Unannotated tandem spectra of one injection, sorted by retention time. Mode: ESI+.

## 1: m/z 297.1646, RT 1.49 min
       M/Z      Abund
  162.1338         61
  181.0443         98
  181.0855         98
  183.1001        999
  184.1088        155
  194.0400         34
  219.0055        112
  236.0738         57
  247.0920        114
  257.2479        102
  258.2479         78
  275.0659         43
  275.2209         98
  279.0306         34
  279.2202         73
  291.0858         50
  295.1068         55
  295.1442         59

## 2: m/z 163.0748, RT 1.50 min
       M/Z      Abund
   98.0746         40
  105.0207         77
  105.0339        176
  124.0083         48
  163.0777        999

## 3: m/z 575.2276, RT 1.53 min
       M/Z      Abund
  149.0414         45
  174.9838         40
  233.0736        128
  240.0692         35
  243.0292         28
  243.0968         28
  254.1790         29
  261.0396         31
  261.0699         28
  261.1024        401
  261.1663         30
  262.0521         33
  262.1128         99
  309.3250         28
  312.0372         26
  316.9890         28
  330.0297         31
  337.0066         33
  337.1031        819
  337.8235         28
  338.0166         27
  338.1129        224
  355.1320         23
  365.0439         23
  365.1302        999
  366.1356        297
  367.1057         43
  367.1374         52
  368.1352         29
  379.1252         24
  395.0672         26
  415.1482         23
  418.9313         41
  421.1705         30
  485.1475         37
  486.1305         44

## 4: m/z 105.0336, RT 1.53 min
       M/Z      Abund
  104.1014        157
  104.9731        196
  105.0292        999
  105.0714        377

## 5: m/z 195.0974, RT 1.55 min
       M/Z      Abund
   98.9861        103
  135.0816         59
  159.0987         16
  195.0974        999

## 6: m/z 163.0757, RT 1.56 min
       M/Z      Abund
  105.0153         41
  105.0323        285
  163.0729        999

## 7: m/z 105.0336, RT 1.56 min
       M/Z      Abund
  105.0139        145
  105.0353        999
  105.0726        518

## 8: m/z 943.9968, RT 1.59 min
       M/Z      Abund
  118.0844        122
  224.1205         49
  229.0075        152
  249.1411         90
  282.1011        117
  298.0981        117
  315.0133        144
  338.1086        136
  349.0765        109
  405.0280        161
  424.4805        142
  430.1054         63
  433.1070        193
  471.9280         95
  472.1180        207
  488.9891         60
  529.7468         98
  552.8483         84
  595.1640        136
  598.9838        106
  630.6998         71
  661.2734         87
  745.0452         87
  756.9860         98
  792.6494         76
  875.2781         57
  899.6945         93
  902.0101         95
  941.5690         35
  943.9932        999

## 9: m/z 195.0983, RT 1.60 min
       M/Z      Abund
  159.4549         27
  195.0967        999

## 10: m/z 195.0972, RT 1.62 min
       M/Z      Abund
   84.9371         56
  119.0813         81
  135.0447         30
  167.9621         47
  172.9690         64
  177.1131         59
  195.0995        999

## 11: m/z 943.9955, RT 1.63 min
       M/Z      Abund
  104.0353         63
  142.9837         33
  149.1196         99
  201.0810         87
  233.0697        110
  303.8704         60
  315.1816         70
  316.9308         36
  332.2092         67
  351.1285         49
  352.9831         36
  353.1201         60
  357.9904         34
  394.0574         83
  429.1079        130
  466.4416         33
  471.9256        108
  597.1116         60
  614.0467         56
  614.7704         33
  729.9669         49
  772.9064         72
  854.8004         27
  899.8474         60
  922.1596         52
  943.9980        999

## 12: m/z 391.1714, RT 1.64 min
       M/Z      Abund
  125.0633         44
  146.0960         14
  149.0078         47
  149.0567         27
  167.0372         31
  171.1355         25
  179.0644         27
  181.0798         29
  183.0886         37
  183.1028         42
  193.0799         36
  195.0974         28
  215.0194         39
  232.9999         34
  233.0411        141
  233.0760        999
  233.9703         19
  234.0814        187
  235.0535         43
  235.0905         38
  239.0862         25
  248.0275         32
  255.0883         32
  261.1015         19
  267.0779         36
  281.1059         35
  329.0734         37
  343.2198         20

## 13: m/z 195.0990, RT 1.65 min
       M/Z      Abund
  177.1623         91
  188.0749         36
  195.0979        999

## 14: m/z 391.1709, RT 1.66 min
       M/Z      Abund
  159.1028         61
  181.0809         33
  183.0987         46
  223.1066         23
  233.0486        260
  233.0779        999
  233.9822         20
  234.0495         56
  234.0855        188
  235.0457         28
  235.0880         54
  235.1109         38
  239.0629         26
  261.0850         65
  261.1139         45
  313.0913         37
  317.0232         20
  367.1899         40
  388.2015         32
  389.0872         72
  389.1630         32

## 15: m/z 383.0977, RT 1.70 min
       M/Z      Abund
   99.0423        189
  163.0771        248
  181.0814         94
  183.0995        367
  185.0448        150
  195.0591        189
  195.0965        189
  209.0768        126
  217.0693        150
  223.0501        185
  223.0956        213
  225.0770        203
  225.1164        245
  227.1275        133
  242.1715        171
  267.0627        119
  289.1064        147
  313.1939         66
  314.1247        143
  314.2135        136
  331.0746        182
  331.1849        150
  335.0474        136
  364.3999         59
  365.1631         38
  367.1289        161
  381.1199        245
  381.2588        161
  383.0968        999

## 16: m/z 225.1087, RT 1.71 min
       M/Z      Abund
   97.0947         64
  150.1798         29
  161.0954         48
  163.1136        107
  165.9199         49
  167.0944         25
  206.0278         24
  208.0903         67
  209.0455         84
  209.1524        105
  217.0926         81
  225.1110        999

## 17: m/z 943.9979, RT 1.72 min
       M/Z      Abund
  161.9888         93
  233.0793         62
  285.0663         72
  327.0499         66
  337.1041        128
  390.9464         62
  420.8448         60
  426.9119        120
  447.1077         70
  492.5447         21
  534.7856         48
  557.9298         89
  565.9774         37
  586.8818         35
  654.7676         81
  661.9897         21
  663.2315         48
  664.0434         29
  692.8917         73
  720.9244        114
  844.7523        106
  872.9882         29
  943.9995        999

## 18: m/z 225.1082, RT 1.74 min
       M/Z      Abund
   95.0867        208
  107.0887        205
  144.9980        160
  161.1172        166
  164.0397        115
  167.0699        265
  179.1092        135
  189.1158        160
  225.1114        999

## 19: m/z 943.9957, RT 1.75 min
       M/Z      Abund
  164.9171        100
  244.8014         37
  250.8066         96
  273.0035         89
  312.9457        116
  368.4535        112
  397.0995         77
  403.9532         87
  437.0644         39
  478.0667        137
  493.0515         42
  523.7286         37
  581.1025         56
  657.9451         71
  663.3387         39
  670.8016         52
  716.8060         44
  790.0063        137
  864.7464         37
  922.8388         62
  943.9990        999

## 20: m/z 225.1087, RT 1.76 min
       M/Z      Abund
  139.1134        125
  166.0035        150
  167.0695         27
  207.0954        127
  225.1093        999

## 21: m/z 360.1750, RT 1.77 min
       M/Z      Abund
  105.0315         91
  129.0441         65
  149.0584         83
  163.0758        999
  164.0773        139
  165.0596         43
  169.0688         61
  199.0764         25
  221.1207         50
  233.0732        126
  233.0954         85
  234.0743         51
  235.0848         69
  249.0202         61
  253.1805        101
  261.1084         80
  268.9567         28
  293.0834         54
  301.0945         90
  313.0960         55
  318.0498         66
  331.0733         65
  335.1350         63
  339.2231         48
  341.1444         73
  342.0848         69
  343.0262         71
  343.1550         14
  344.1403         55
  355.1615         33

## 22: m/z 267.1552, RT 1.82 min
       M/Z      Abund
   93.0672        253
   95.0891        430
  146.1866        120
  155.1029        278
  175.0771        278
  190.1724        348
  191.1127        303
  224.1342        240
  226.0939        310
  229.0735        297
  233.1707        202
  245.1172        367
  249.1034        209
  249.1412        202
  264.0746        303
  265.0280        120
  265.0654        367
  265.2061        417
  265.2513        278
  267.1561        999

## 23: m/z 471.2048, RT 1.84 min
       M/Z      Abund
  191.0351         66
  196.0424         90
  199.0793         94
  207.1528         90
  211.0975         92
  212.0607         59
  215.0282         63
  225.0415         84
  233.0060        104
  233.0582        115
  233.0810        446
  234.0822        231
  239.0902         61
  254.1152         78
  259.0597        106
  261.1065        999
  262.0482         68
  262.1067        298
  267.1686         42
  271.0446         71
  275.0862         70
  286.0696         78
  295.0843         90
  299.0551         90
  313.0468         59
  319.0460         70
  335.0252        111
  337.0861         52
  337.1096         61
  338.0984         45
  358.9696        113
  371.1728         90
  407.0635         56
  437.1339         87
  469.0478         57
  469.2707         56

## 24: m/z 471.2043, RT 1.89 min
       M/Z      Abund
  139.0177         92
  143.1055         85
  156.0825         72
  165.0557         95
  167.0766         78
  223.0925         81
  233.0775        411
  234.0882         67
  244.1599         74
  261.0631         92
  261.1064        999
  262.1030        395
  262.2677         41
  269.0995         53
  285.1221         85
  291.0826         90
  301.1119         60
  319.1866         56
  321.1287         76
  334.1049         74
  337.0931         86
  347.0614         42
  353.1772         62
  355.1851         55
  356.1923        111
  409.1354         81
  437.1240         78
  468.1483         46
  471.2009         51

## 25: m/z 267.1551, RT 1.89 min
       M/Z      Abund
   95.0861        484
  131.9772        312
  151.0762        348
  152.1365        108
  203.0705        167
  209.0426        303
  247.2386        172
  250.1448        181
  251.1709        235
  267.1539        999

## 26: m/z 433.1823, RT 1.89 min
       M/Z      Abund
  105.0259         86
  149.0570         31
  151.0415        105
  181.0378         55
  182.0483        125
  200.2490         31
  223.0844        195
  225.0442         93
  225.0883        137
  225.1076        231
  226.1136         87
  232.0600         72
  233.0745        999
  233.2773         27
  234.0612         96
  234.0813         84
  234.1485         38
  257.1073         84
  261.1023        144
  271.1595         60
  297.0616         81
  304.0797         58
  340.9751         27
  353.0953         58
  363.0398         91
  384.0049         46
  384.0916         31
  408.9862         67

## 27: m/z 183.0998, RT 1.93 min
       M/Z      Abund
   93.0512         31
   93.0677         32
   95.0961          5
   97.0562         24
   99.9132         10
  105.0328         33
  109.0644         53
  113.9637         25
  119.0719         59
  119.0898         22
  123.0795         30
  124.9535          9
  125.0592        111
  127.0760         40
  137.0928         35
  141.0961         35
  143.9587         15
  147.0812         26
  155.0642         12
  155.0961         36
  155.1144         44
  156.9780         26
  159.9708         28
  165.0879        210
  166.0567         21
  166.0894         65
  167.1484          7
  183.0992        999

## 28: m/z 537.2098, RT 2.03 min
       M/Z      Abund
   81.0327         22
  163.0762         40
  165.0445         26
  167.1429         31
  219.2039         27
  223.0962         74
  225.0745         30
  225.1105         59
  226.0032         24
  251.0512         23
  261.0815         31
  261.1109         32
  265.0671         35
  265.0865         28
  267.1226         37
  272.9552         27
  303.0835        124
  304.0742         26
  311.1358         50
  321.0515         24
  325.1986         25
  327.1389         30
  337.1020        999
  337.2163         30
  338.0419         38
  338.1061        179
  339.1038         27
  365.1350         81
  366.1496         38
  371.1382         28
  382.0591         26
  419.1304         27
  431.0439         28
  435.1220         47
  436.1171         46
  475.1709         31

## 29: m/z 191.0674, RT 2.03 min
       M/Z      Abund
  105.0594        137
  115.9994        162
  121.0892        159
  127.0967        225
  174.1207        159
  191.0647        999

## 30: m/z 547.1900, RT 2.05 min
       M/Z      Abund
  150.0540         14
  181.0572         11
  229.0802         11
  233.0821        115
  233.1255         10
  234.0735         24
  235.0794         16
  251.0696         10
  263.0417         11
  279.0821         14
  281.1465         15
  284.1608         13
  304.0991         15
  313.0499         16
  317.2044         11
  328.0894         11
  336.9291         17
  337.1019        999
  338.0311         16
  338.0714         53
  338.1069        225
  339.1150         31
  339.1534         13
  365.1338         13
  371.0812         10
  395.1850         12
  422.0493         19
  467.0999         12
  489.0789         10
  501.2584         10
  511.1643         10
  531.3055         16

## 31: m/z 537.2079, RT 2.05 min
       M/Z      Abund
  105.0649         61
  117.0943         31
  149.1321         36
  152.0120         30
  203.9833         35
  208.0933         42
  221.0058         31
  221.0607         39
  223.0898         73
  225.0596         70
  225.1087         50
  227.2664         37
  229.0770         39
  249.0407         31
  271.0811         32
  300.0961         29
  303.0871        149
  304.0895         93
  308.0529         32
  316.0639         32
  317.0912         42
  326.2116         51
  329.8265         32
  337.1001        999
  337.2429         31
  338.1051        229
  360.3149         49
  365.1307         55
  366.1284         53
  435.1057         70
  435.1414         92
  436.1310         92
  438.1138         42
  442.0561         36
  477.2413         32
  502.1569         38

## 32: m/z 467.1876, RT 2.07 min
       M/Z      Abund
   97.0313         26
  163.0412         36
  164.0412         25
  167.0694         62
  183.0723         22
  189.0479         31
  199.0282         46
  204.0510         30
  205.0456         28
  223.0995         32
  225.0800         25
  232.1226         35
  236.0460         24
  237.1090         30
  254.0771         32
  258.1152         25
  261.1139         33
  266.1506         35
  267.1254         32
  283.1595         38
  305.1251         43
  307.0882         25
  317.0691         27
  325.1806         46
  327.0069         26
  335.0374         28
  337.0384         44
  340.0796         33
  347.0634         31
  361.0991         41
  408.0448         31
  449.1365         23
  449.1726         62
  465.0095         23
  465.1428         33
  467.1840        999

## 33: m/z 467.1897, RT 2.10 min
       M/Z      Abund
  160.0696         67
  179.0027         88
  181.0345         61
  182.0296         59
  183.0979         47
  223.0828         75
  225.0842         61
  231.0553         49
  233.0923        200
  235.0793         64
  247.0779         52
  251.1242         67
  253.0150         73
  255.1181        161
  261.1043         62
  266.9946         90
  267.0209         99
  268.0798         73
  269.0937         50
  283.1076         73
  297.0303         59
  301.0564         61
  301.1162         70
  314.9971         69
  321.1157        102
  322.1203         47
  368.1423         58
  380.1307         69
  391.0834         50
  408.0434         55
  446.2205         62
  452.1434         75
  453.1526         55
  465.1263        160
  465.1991         61
  467.1895        999

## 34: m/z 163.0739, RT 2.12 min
       M/Z      Abund
  105.0268        263
  138.5592         27
  163.0732        999

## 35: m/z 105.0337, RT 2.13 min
       M/Z      Abund
  104.1075         54
  105.0124        101
  105.0341        999
  105.0724        198
  105.1138         63

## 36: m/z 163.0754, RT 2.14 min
       M/Z      Abund
  105.0342        579
  163.0738        999

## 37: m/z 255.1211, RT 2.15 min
       M/Z      Abund
   89.0578        108
   99.0744        119
  105.0162        131
  105.0368        108
  117.0732        124
  117.0883        142
  130.0899         94
  149.0610        119
  153.0559        121
  153.0888        110
  153.1675         94
  163.0743        472
  171.9853        144
  173.0226        165
  173.0850        131
  181.1690        131
  191.1901         94
  195.0920        117
  197.2092        101
  203.0470         94
  211.0591        128
  213.1348        124
  213.1841        110
  214.9965        121
  219.1407        101
  219.1629        103
  219.2080        131
  220.1728         87
  220.2110        158
  237.0726        202
  237.1120        108
  237.2162        135
  238.1013        117
  238.2156        105
  240.1342        190
  255.1214        999

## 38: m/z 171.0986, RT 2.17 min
       M/Z      Abund
  107.0840        103
  107.9258         36
  111.0367        109
  125.0838         87
  125.9815        107
  129.0428        119
  142.0498        107
  155.1061        135
  171.0955        999

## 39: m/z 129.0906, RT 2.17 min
       M/Z      Abund
   83.0899         83
   84.0911        119
  100.0808        113
  111.0780        317
  129.0887        999

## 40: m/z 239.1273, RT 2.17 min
       M/Z      Abund
  105.0358        369
  117.0859        119
  123.0423        185
  141.1610        133
  153.0530        162
  163.0722        999
  164.0781        350
  167.0722         81
  177.0122        124
  211.1209        193
  212.9970        176
  221.1121         95
  234.9976         78
  237.0102        128
  239.1236        997

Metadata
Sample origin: Homo sapiens
Instrument: maXis
Preparation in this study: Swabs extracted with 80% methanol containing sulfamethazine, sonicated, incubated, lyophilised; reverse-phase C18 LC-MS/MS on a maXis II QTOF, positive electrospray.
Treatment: decomposition of donor body outdoors
Material: skin swab
Clinical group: deceased
Extract: 80% methanol
Method: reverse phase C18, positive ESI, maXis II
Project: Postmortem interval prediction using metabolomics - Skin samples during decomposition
